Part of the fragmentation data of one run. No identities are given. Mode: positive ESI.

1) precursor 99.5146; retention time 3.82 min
main peaks (> 25 %): 97.013
other peaks (≤ 25 %): 87.007	88.006

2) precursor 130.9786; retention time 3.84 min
main peaks (> 25 %): 106.016	97.011
other peaks (≤ 25 %): 116.973	85.010	115.964	98.008	107.014	88.006	102.958	94.015	115.013	85.948	120.963	86.098	91.971	101.949	97.908	119.962

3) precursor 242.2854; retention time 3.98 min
main peaks (> 25 %): 242.283	136.994	153.982	89.953
other peaks (≤ 25 %): 121.068	147.037	124.002	186.990	81.071	129.029	119.030	107.062	121.102	206.983	156.028	225.899

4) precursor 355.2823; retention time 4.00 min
main peaks (> 25 %): 355.283
other peaks (≤ 25 %): 80.058	116.971	203.169	92.063	353.404	125.100	108.960	256.230	147.042	147.996	135.084	337.202	353.077	107.084	331.196	95.087	153.009

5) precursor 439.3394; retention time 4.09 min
main peaks (> 25 %): 439.337
other peaks (≤ 25 %): 131.005	236.018	216.930	107.092	163.020	208.034	343.205	116.973	87.061	124.999	235.027	195.128	160.001	115.967	194.117	211.993	306.995

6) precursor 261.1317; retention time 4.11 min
main peaks (> 25 %): 261.134
other peaks (≤ 25 %): 110.959	116.970	221.902	158.993	90.950	233.905	95.018	136.976	93.961	74.939	92.939	236.885

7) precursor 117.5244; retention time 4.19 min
main peaks (> 25 %): 112.953	76.935	94.945	93.956	95.952	111.960
other peaks (≤ 25 %): 75.944	77.939	100.112	110.963	92.949	78.051

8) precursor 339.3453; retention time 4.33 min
main peaks (> 25 %): 79.056	86.098	135.117	184.072	83.086	97.104	81.072	86.064	134.094	97.067	303.306	322.313	339.342	191.177	168.155	105.069	88.078	184.177

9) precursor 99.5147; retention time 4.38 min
main peaks (> 25 %): 97.011	83.088	74.938	80.943

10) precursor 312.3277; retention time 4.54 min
main peaks (> 25 %): 312.330
other peaks (≤ 25 %): 176.928	169.100	81.074	85.101	102.091	77.045	164.964	110.061	79.058	169.015	226.216	194.078	275.182	156.079	256.137	85.064	124.050

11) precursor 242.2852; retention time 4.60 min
main peaks (> 25 %): 242.288
other peaks (≤ 25 %): 145.046	129.045	124.013	144.980	138.981	146.051	133.082	89.951	120.963	223.883	236.890	140.985	115.961	207.892	156.951	199.099	113.016

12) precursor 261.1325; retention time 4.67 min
main peaks (> 25 %): 261.131
other peaks (≤ 25 %): 228.132	115.970	163.107	254.924	74.940	250.903	121.103	176.081	133.073	226.895

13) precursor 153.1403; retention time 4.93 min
main peaks (> 25 %): 153.141
other peaks (≤ 25 %): 98.084	105.048	140.906	114.097	137.108	109.074	118.067

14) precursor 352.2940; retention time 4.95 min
main peaks (> 25 %): 184.076	264.269	125.001	82.068	86.098	95.086
other peaks (≤ 25 %): 104.111	186.024	230.167	98.986	183.040	87.103	116.995	108.083	186.079	256.267	263.260	158.011

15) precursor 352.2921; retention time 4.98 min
main peaks (> 25 %): 264.268	86.099	184.072	98.986	125.000	82.070	265.278
other peaks (≤ 25 %): 79.054	126.003	117.000	93.073	293.066	152.147	85.031	219.998	104.112	143.002	227.196

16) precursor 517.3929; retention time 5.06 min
main peaks (> 25 %): 213.006	232.998	197.013	247.011	229.002	231.018	217.002	198.993	214.987	214.010
other peaks (≤ 25 %): 218.005	248.014	249.009	248.991	517.388	211.989	180.981	515.360

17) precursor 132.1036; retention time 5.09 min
main peaks (> 25 %): 86.099	121.968
other peaks (≤ 25 %): 97.012	132.106

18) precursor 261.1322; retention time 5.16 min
main peaks (> 25 %): 261.130
other peaks (≤ 25 %): 220.119	106.067	81.072	133.062	226.892	110.959	135.083	160.090	216.179	146.098	218.138	247.136	133.979	201.144	228.893

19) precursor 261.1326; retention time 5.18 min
main peaks (> 25 %): 261.134
other peaks (≤ 25 %): 246.906	233.903	116.973	122.065	74.940	119.052	96.942	212.903	191.059	115.964	175.085	95.016	251.921	220.170	259.195	245.154

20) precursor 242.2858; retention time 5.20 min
main peaks (> 25 %): 242.288
other peaks (≤ 25 %): 85.102	145.044	230.918	129.051	113.011	113.033	131.026	218.000	93.071	107.964	111.040	83.089	200.120	114.017	181.988

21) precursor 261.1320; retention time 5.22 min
main peaks (> 25 %): 261.131
other peaks (≤ 25 %): 188.150	164.111	243.086	259.112	258.892	200.108	223.117	194.889	146.073

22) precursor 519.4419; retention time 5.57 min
main peaks (> 25 %): 229.005	232.997	213.008	247.014	197.016	198.992	217.004	519.442	214.986	517.397	231.019
other peaks (≤ 25 %): 215.021	233.994	214.005	248.997	248.022	198.014	249.022

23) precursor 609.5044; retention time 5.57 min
main peaks (> 25 %): 609.508	209.120
other peaks (≤ 25 %): 237.116	310.313	111.047	181.122	282.286	89.059	210.122	311.315	191.109	87.047	153.053	81.072	133.095	239.160	381.294	97.066

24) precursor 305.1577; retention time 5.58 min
main peaks (> 25 %): 305.160	303.143
other peaks (≤ 25 %): 135.002	88.078	121.038	123.060	209.876	193.130	130.965	211.893	92.058	168.054	120.078	234.892	74.932	220.871	221.865	113.060

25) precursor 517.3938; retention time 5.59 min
main peaks (> 25 %): 232.998	247.011	197.011	229.002	213.008	214.983	217.005	231.016	515.354
other peaks (≤ 25 %): 198.993	219.003	248.015	517.399	311.124	200.003	515.312	215.023	194.995

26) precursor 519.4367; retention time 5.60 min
main peaks (> 25 %): 247.013	197.013	232.999	213.007	229.004	217.003	198.993	519.441	231.020	214.993
other peaks (≤ 25 %): 517.396	309.132	198.013	248.014	199.986	232.018	281.298	149.023

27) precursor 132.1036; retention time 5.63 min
main peaks (> 25 %): 86.099	121.968
other peaks (≤ 25 %): 106.018	97.012	98.954	128.963	83.059	116.974	83.047	105.925

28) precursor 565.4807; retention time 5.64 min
main peaks (> 25 %): 565.480	282.279	310.312	264.270
other peaks (≤ 25 %): 133.088	89.062	311.317	327.334	281.295	299.305	309.329	195.125	310.236	312.319	265.270	85.100	280.269	283.278

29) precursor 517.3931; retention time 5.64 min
main peaks (> 25 %): 247.013	197.010	232.998	229.002	217.004	213.007	214.990	231.018	248.011	249.006
other peaks (≤ 25 %): 515.355	517.396	198.993	215.026	196.977	234.004	149.022	119.087

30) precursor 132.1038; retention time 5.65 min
main peaks (> 25 %): 86.099	121.968	106.018
other peaks (≤ 25 %): 97.016	117.958	77.040	122.960	123.966

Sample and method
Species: Mus musculus
Mass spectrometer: maXis
Preparation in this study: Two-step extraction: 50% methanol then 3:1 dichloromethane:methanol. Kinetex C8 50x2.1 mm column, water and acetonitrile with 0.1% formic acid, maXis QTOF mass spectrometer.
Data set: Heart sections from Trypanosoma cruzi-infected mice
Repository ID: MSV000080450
